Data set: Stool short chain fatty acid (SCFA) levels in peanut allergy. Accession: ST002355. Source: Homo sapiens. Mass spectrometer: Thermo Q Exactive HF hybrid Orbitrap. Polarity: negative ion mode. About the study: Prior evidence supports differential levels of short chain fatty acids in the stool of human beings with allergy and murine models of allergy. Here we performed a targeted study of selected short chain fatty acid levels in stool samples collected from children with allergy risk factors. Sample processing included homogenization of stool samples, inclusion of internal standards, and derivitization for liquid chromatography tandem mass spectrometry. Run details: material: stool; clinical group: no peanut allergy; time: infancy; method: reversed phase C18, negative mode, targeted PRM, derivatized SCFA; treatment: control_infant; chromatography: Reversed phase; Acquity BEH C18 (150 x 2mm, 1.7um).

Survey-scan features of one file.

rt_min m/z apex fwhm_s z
4.02 176.082 4.7e4 6 -
4.02 197.075 4.5e4 2 -
4.02 161.035 4.1e4 4 -
4.02 225.099 3.6e4 5 -
4.02 204.077 3.0e4 6 -
4.02 238.083 2.9e4 2 -
4.02 167.065 2.8e4 3 -
4.02 249.099 2.8e4 3 -
4.02 231.089 2.7e4 4 -
4.02 185.083 2.6e4 3 -
4.02 220.072 2.4e4 6 -
4.02 216.062 2.3e4 3 -
4.02 173.083 4.9e4 3 -
4.02 158.071 4.8e4 3 -
4.02 191.093 4.8e4 4 -
4.02 228.994 4.8e4 5 -
4.02 151.070 4.7e4 3 -
4.02 241.892 4.7e4 20 -
4.02 306.772 4.6e4 5 -
4.02 152.082 4.5e4 4 -
4.02 165.019 4.5e4 2 -
4.02 161.082 4.3e4 3 -
4.02 179.046 4.2e4 5 -
4.02 222.088 3.9e4 4 -
4.02 189.030 3.7e4 4 -
4.02 239.129 3.4e4 8 -
4.02 182.093 3.3e4 4 -
4.02 199.047 3.3e4 3 -
4.02 188.067 3.3e4 1 -
4.02 192.088 3.2e4 3 -
4.02 171.077 2.9e4 5 -
4.02 158.046 2.7e4 9 -
4.02 234.099 2.6e4 4 -
4.02 179.034 2.5e4 6 -
4.02 188.082 2.5e4 2 -
4.02 183.067 2.4e4 2 -
4.03 188.046 2.6e4 3 -
4.03 171.102 2.5e4 5 -
4.04 157.011 3.0e4 6 -
4.04 378.845 2.1e4 7 -
4.05 225.955 2.0e4 14 -
4.06 184.895 4.1e4 5 -
4.06 177.912 2.7e4 5 -
4.06 222.903 2.2e4 5 -
4.06 198.880 2.0e4 6 -
4.06 184.897 2.0e4 6 -
4.07 238.916 3.2e4 6 -
4.07 265.911 2.4e4 19 -
4.07 372.896 2.0e4 7 -
4.07 241.910 1.7e4 5 -
4.07 312.855 1.5e4 8 -
4.08 154.927 2.4e4 24 -
4.08 154.898 2.0e4 12 -
4.08 174.025 1.7e4 5 -
4.09 191.019 3.5e4 4 -
4.09 234.912 1.6e4 16 -
4.09 199.921 1.6e4 17 -
4.09 195.002 1.5e4 3 -
4.10 230.882 2.5e4 15 -
4.10 260.920 1.7e4 10 -
4.10 288.937 1.6e4 5 -
4.10 161.893 1.4e4 2 -
4.11 267.848 2.0e4 12 -
4.11 226.927 1.9e4 20 -
4.11 324.859 1.6e4 10 -
4.11 168.835 1.4e4 2 -
4.11 249.099 1.3e4 5 -
4.11 154.050 1.2e4 5 -
4.12 332.860 1.4e4 5 -
4.12 358.841 2.5e4 9 -
4.12 156.049 1.5e4 7 -
4.12 159.859 1.7e4 8 -
4.12 164.895 1.5e4 7 -
4.12 277.877 1.4e4 8 -
4.13 204.935 1.7e4 6 -
4.14 232.915 3.4e4 41 -
4.14 191.946 1.9e4 18 -
4.14 216.853 1.9e4 15 -
4.14 443.831 1.6e4 8 -
4.14 310.888 1.3e4 1 -
4.14 186.929 2.3e4 30 -
4.14 291.854 1.6e4 1 -
4.15 265.094 1.4e4 4 -
4.15 158.892 1.4e4 3 -
4.15 271.921 3.1e4 19 -
4.15 166.832 1.2e4 2 -
4.16 163.907 3.4e4 35 -
4.16 235.944 3.3e4 19 -
4.16 194.927 2.0e4 16 -
4.16 189.870 2.0e4 12 -
4.16 190.975 3.4e4 7 -
4.16 177.844 2.6e4 21 -
4.16 157.862 2.5e4 14 -
4.16 257.914 2.1e4 15 -
4.16 219.862 2.0e4 9 -
4.16 246.848 1.8e4 11 -
4.16 209.935 1.7e4 15 -
4.16 257.857 1.5e4 10 -
4.16 349.938 1.5e4 3 -
4.16 252.916 1.4e4 9 -
